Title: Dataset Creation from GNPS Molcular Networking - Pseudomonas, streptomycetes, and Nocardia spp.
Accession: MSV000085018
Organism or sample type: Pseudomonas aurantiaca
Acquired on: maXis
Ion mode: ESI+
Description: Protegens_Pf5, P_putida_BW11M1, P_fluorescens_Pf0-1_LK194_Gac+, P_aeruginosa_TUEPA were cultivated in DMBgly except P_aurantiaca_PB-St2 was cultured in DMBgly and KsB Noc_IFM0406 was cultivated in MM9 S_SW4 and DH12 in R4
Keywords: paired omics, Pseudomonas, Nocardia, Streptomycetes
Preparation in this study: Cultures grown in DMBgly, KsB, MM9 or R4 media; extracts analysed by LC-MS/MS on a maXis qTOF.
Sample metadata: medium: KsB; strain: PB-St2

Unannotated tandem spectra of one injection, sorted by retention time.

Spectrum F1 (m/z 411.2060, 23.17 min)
108.045:19
198.079:32
209.072:65
210.078:30
211.087:92
223.088:52
224.095:62
237.103:26
250.110:42
285.118:35
288.160:67
302.176:56
303.127:84
351.150:19
367.181:19
369.197:618
370.200:153
371.204:25
372.254:606
373.257:96
382.247:22
411.208:1000

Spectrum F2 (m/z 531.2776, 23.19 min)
285.117:443
286.120:86
287.150:60
303.127:1000
304.131:181
321.138:142

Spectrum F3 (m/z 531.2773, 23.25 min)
285.117:423
286.120:81
287.150:71
303.127:1000
304.131:187
321.138:139

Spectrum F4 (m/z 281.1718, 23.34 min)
67.054:44
69.070:30
71.086:31
81.070:37
93.070:36
95.085:32
98.984:47
197.072:1000
198.074:147
207.057:43
209.071:33
210.079:480
211.086:79
227.096:48
263.119:234
264.122:48

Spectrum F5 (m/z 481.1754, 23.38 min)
179.061:85
207.056:1000
208.059:147
225.067:257
226.070:38
447.171:38

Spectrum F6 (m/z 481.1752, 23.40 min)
179.061:80
207.056:1000
208.059:154
225.066:239
226.070:38

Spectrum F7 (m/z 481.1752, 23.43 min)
179.061:85
207.056:1000
208.059:150
225.066:236
226.070:34

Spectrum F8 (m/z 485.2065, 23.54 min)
155.086:36
179.061:62
183.081:34
207.056:1000
208.059:153
219.102:139
225.066:319
226.070:52

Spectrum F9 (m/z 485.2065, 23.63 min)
145.101:35
155.086:39
173.097:37
179.061:66
183.081:49
207.056:1000
208.059:151
219.102:131
225.066:257
226.070:39

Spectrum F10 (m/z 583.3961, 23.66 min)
303.194:1000
304.197:204
581.367:231

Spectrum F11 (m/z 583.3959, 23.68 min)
303.194:1000
304.197:206
581.367:482

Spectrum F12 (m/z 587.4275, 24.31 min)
265.217:199
266.220:34
298.119:44
305.209:1000
306.213:182

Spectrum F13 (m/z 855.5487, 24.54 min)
209.085:46
243.091:528
244.095:55
261.102:467
262.106:56
279.112:407
280.116:53
311.154:512
312.157:93
317.171:277
318.174:36
329.164:415
330.168:74
347.175:202
348.178:31
413.222:371
414.225:96
431.233:1000
432.236:232
433.237:45
481.285:107
482.288:32
583.353:297
584.357:116
601.363:31

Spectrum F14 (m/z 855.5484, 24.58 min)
209.086:47
243.091:525
244.094:54
261.101:490
262.105:57
279.112:406
280.115:50
311.154:526
312.157:85
317.171:314
318.174:39
329.164:390
330.167:79
347.175:186
348.177:36
413.222:390
414.225:88
431.232:1000
432.236:214
433.238:41
481.284:100
583.353:319
584.356:111
601.364:36

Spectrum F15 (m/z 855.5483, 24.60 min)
209.085:42
243.091:465
244.094:65
261.101:442
262.104:55
279.112:466
280.116:52
311.153:508
312.157:82
317.170:345
318.173:41
329.164:406
330.167:74
347.174:204
348.178:35
413.222:338
414.225:78
431.232:1000
432.235:226
433.238:43
481.284:91
583.353:311
584.357:108
601.363:33

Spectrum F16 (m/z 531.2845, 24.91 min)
267.232:609
268.236:106
487.296:30
531.286:1000

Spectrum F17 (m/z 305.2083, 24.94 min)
106.066:42
124.076:42
188.071:38
205.123:62
221.154:47
223.086:32
230.192:31
240.175:92
258.186:1000
259.189:201
261.221:163
267.233:303
268.169:35
268.236:38
286.181:403
287.184:75
288.197:62
289.217:200
305.209:54

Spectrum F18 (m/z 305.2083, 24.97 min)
106.065:30
124.076:38
188.071:33
223.134:31
240.175:95
258.186:1000
259.189:208
261.221:38
267.232:171
268.170:42
286.181:414
287.185:93
288.195:56
289.217:59
305.209:35

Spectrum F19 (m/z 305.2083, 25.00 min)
106.065:37
124.076:41
188.071:31
202.087:35
221.154:36
223.134:118
240.175:92
258.186:1000
259.189:213
267.233:136
268.171:38
286.181:418
287.184:90
288.195:43
289.217:37
305.210:44

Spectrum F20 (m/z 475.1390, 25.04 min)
222.079:105
401.140:34
429.136:92
430.138:37
457.130:1000
458.133:319
459.137:60

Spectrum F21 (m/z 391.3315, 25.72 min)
69.070:22
71.049:56
149.023:22
181.078:47
207.056:72
209.071:36
223.050:19
223.087:29
225.068:20
234.079:49
235.086:18
236.201:20
248.094:22
294.279:79
303.280:243
304.284:39
306.278:24
319.275:106
320.279:31
321.291:405
322.293:108
333.197:348
334.200:80
373.192:43
373.324:28
374.325:19
375.207:34
391.333:1000

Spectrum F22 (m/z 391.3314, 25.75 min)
71.049:59
181.077:56
197.071:43
207.056:102
209.072:60
222.079:52
223.050:34
223.087:42
234.079:113
235.085:47
248.096:25
264.089:35
294.281:59
303.280:207
304.284:47
319.276:94
320.279:26
321.291:364
322.294:71
329.201:23
333.197:591
334.200:122
345.197:25
373.192:60
373.322:42
374.193:31
375.207:56
391.333:1000

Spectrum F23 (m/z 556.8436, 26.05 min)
60.044:40
72.081:40
86.096:1000
87.100:64
173.129:48
201.124:84
205.119:91
213.087:102
238.217:42
256.228:771
257.231:146
266.150:38
284.223:302
285.226:52
288.156:35
294.145:47
296.198:49
312.156:187
318.203:35
387.224:47
399.188:37
405.235:46
417.198:43
425.240:39
494.262:44
496.303:144
497.306:43
500.309:41

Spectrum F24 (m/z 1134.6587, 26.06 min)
496.302:11
518.318:13
575.819:255
576.321:240
576.822:127
577.324:32
577.818:18
578.319:12
595.372:37
596.374:19
617.388:12
682.415:8
700.425:36
701.429:17
708.455:9
722.406:9
829.468:34
830.472:20
831.474:10
1094.672:16
1095.675:15
1106.602:13
1107.606:11
1112.682:29
1113.686:25
1114.691:13
1134.664:1000

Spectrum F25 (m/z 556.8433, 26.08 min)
60.044:45
72.081:44
86.096:1000
87.100:56
173.129:37
201.124:74
205.119:95
213.088:99
238.217:46
256.228:744
257.231:138
266.151:34
284.223:282
285.226:53
288.156:39
294.145:49
296.198:43
312.156:175
387.225:42
399.189:34
405.235:44
417.198:42
425.240:44
494.262:46
496.303:141
497.306:44
500.308:33
512.273:34

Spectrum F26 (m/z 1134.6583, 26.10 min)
496.303:17
518.319:16
575.819:264
576.321:256
576.822:117
577.324:39
577.819:21
578.319:10
595.371:41
596.375:18
617.389:11
700.425:39
701.428:19
811.457:10
829.468:39
830.472:24
831.473:8
1094.672:15
1095.675:14
1106.607:12
1107.604:11
1112.682:29
1113.686:28
1114.691:13
1134.665:1000

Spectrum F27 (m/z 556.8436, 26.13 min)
60.044:45
72.081:38
86.097:1000
87.100:57
173.129:34
201.124:86
205.119:97
213.088:104
238.217:51
256.228:791
257.231:144
266.151:37
284.223:299
285.226:59
288.156:45
294.145:53
296.198:40
312.156:173
318.203:33
387.224:43
399.189:40
405.235:48
417.199:40
425.240:35
494.261:42
496.303:149
497.306:47
512.272:38

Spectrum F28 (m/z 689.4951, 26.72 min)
211.131:45
331.225:110
381.262:1000
382.266:246
383.268:35

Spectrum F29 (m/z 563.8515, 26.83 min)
60.044:43
86.097:1000
87.100:56
173.129:37
201.124:94
213.088:103
219.135:111
238.217:43
256.228:865
257.231:146
266.151:37
284.223:337
285.226:59
288.156:62
294.146:51
296.198:54
312.156:176
332.219:38
383.230:53
401.241:63
419.251:49
425.241:48
431.214:40
494.262:68
496.303:162
497.306:56
512.272:56
527.255:61

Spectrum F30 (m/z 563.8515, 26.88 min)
60.044:42
86.096:1000
87.100:61
173.129:48
201.124:99
213.088:98
219.135:99
238.217:44
256.228:763
257.231:129
266.150:36
284.223:292
285.226:50
288.156:47
294.145:44
296.197:47
312.156:157
383.230:48
401.240:66
419.251:43
425.240:41
431.215:36
494.262:57
496.303:148
497.306:45
512.272:53
514.323:35
532.335:34

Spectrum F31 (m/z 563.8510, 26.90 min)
60.044:41
86.096:1000
87.100:65
173.129:49
201.124:103
213.087:97
219.135:94
238.217:44
256.228:790
257.231:139
266.151:37
284.222:287
285.226:56
288.156:45
294.145:47
296.198:52
312.156:155
383.229:47
401.240:65
419.251:46
425.240:42
431.214:41
494.262:58
496.303:145
497.306:45
512.273:59
514.323:33
532.335:37

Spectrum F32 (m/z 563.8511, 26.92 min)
60.044:48
86.096:1000
87.100:65
173.129:49
201.124:93
213.087:101
219.135:97
238.217:52
256.228:830
257.231:142
266.151:42
284.223:309
285.226:62
288.156:53
294.145:50
296.197:51
312.156:169
383.230:58
401.240:74
419.251:50
425.241:45
431.214:37
494.262:63
496.303:154
497.306:47
512.273:63
514.324:40
532.335:37

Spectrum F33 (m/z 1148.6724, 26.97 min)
496.302:10
532.334:12
582.827:110
583.328:134
583.830:64
584.331:18
584.827:10
595.372:32
596.375:16
613.386:6
631.403:10
696.429:7
708.454:8
714.442:26
715.443:14
716.444:7
736.422:7
843.483:30
844.485:17
845.492:6
1108.688:12
1109.693:10
1110.696:6
1121.620:6
1126.698:18
1127.702:18
1128.708:9
1148.680:1000

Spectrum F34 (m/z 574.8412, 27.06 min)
86.097:875
87.100:47
223.087:39
238.218:60
256.228:1000
257.231:186
284.223:217
285.226:39
345.161:37
363.171:51
543.265:43
561.276:31
574.839:35

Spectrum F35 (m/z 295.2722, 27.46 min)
95.085:66
97.028:54
109.065:75
207.174:78
223.169:288
225.185:236
237.185:356
238.188:61
239.200:1000
240.204:161
251.200:174
253.216:305
254.219:52

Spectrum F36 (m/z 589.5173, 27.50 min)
295.268:1000
295.363:45
295.812:44
296.266:943
297.269:119

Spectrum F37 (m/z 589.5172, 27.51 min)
295.263:1000
295.363:52
295.720:32
295.812:50
296.266:980
297.269:132

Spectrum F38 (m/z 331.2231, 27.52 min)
295.112:47
295.264:1000
329.248:122
331.225:198

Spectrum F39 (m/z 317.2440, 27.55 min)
83.084:254
85.064:147
85.100:119
99.082:145
120.044:344
151.037:89
175.062:163
186.056:390
186.090:89
207.060:207
207.100:93
218.122:89
222.186:191
225.066:125
240.176:137
245.156:97
251.131:97
258.185:1000
259.189:127
265.197:105
286.180:966
287.186:245
289.136:137
295.266:119
300.195:91
300.271:243
314.210:262
315.217:260

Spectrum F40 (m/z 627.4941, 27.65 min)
295.264:35
331.225:109
333.241:1000
334.244:212

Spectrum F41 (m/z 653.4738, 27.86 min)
207.055:40
276.114:51
333.241:466
334.244:94
343.225:1000
344.229:231
345.234:38
347.220:43
469.369:40

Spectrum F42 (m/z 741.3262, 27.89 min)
295.264:35
431.278:68
723.319:1000
724.322:493
725.325:138

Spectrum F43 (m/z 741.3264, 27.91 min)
431.278:39
723.319:1000
724.323:519
725.325:132

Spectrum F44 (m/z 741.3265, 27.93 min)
723.319:1000
724.322:518
725.325:139

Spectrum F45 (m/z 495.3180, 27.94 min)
223.087:27
251.083:49
259.088:181
260.091:36
277.098:858
278.101:186
290.105:33
495.320:1000

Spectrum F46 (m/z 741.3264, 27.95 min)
723.319:1000
724.322:522
725.326:135

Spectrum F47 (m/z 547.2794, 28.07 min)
371.176:53
381.160:40
399.171:1000
400.174:286
401.183:77
417.182:446
418.185:131
427.166:30
435.192:63
467.270:72
493.250:38
511.260:268
512.264:106
529.270:41

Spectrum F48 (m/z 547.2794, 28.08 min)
371.177:50
381.160:41
399.171:1000
400.174:281
401.183:73
417.182:446
418.185:128
435.192:70
467.271:63
493.251:32
511.260:259
512.264:96
529.271:56

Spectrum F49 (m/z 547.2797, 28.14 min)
371.176:57
381.161:33
399.171:1000
400.174:282
401.183:73
417.182:453
418.185:132
435.192:65
467.270:65
493.250:37
511.260:260
512.263:105
529.270:47

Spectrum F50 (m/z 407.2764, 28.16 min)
91.054:39
195.138:33
207.056:34
209.072:57
211.131:62
222.079:35
223.086:33
225.067:25
225.104:37
235.088:34
235.181:30
237.146:539
238.151:63
253.098:174
263.126:45
276.270:35
303.280:27
304.265:51
306.243:81
319.275:61
321.198:49
327.175:32
329.297:90
349.230:36
349.286:64
389.317:85
405.262:26
407.278:1000

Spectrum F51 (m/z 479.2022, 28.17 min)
71.085:86
107.016:67
185.061:75
189.040:41
193.006:196
202.064:170
207.056:32
223.051:35
223.934:45
233.072:39
249.069:465
250.073:35
251.082:66
265.097:182
275.085:126
279.232:37
281.004:52
295.264:53
298.007:334
304.226:37
321.197:130
323.052:38
354.071:92
396.291:38
410.133:1000
411.136:181
412.131:100
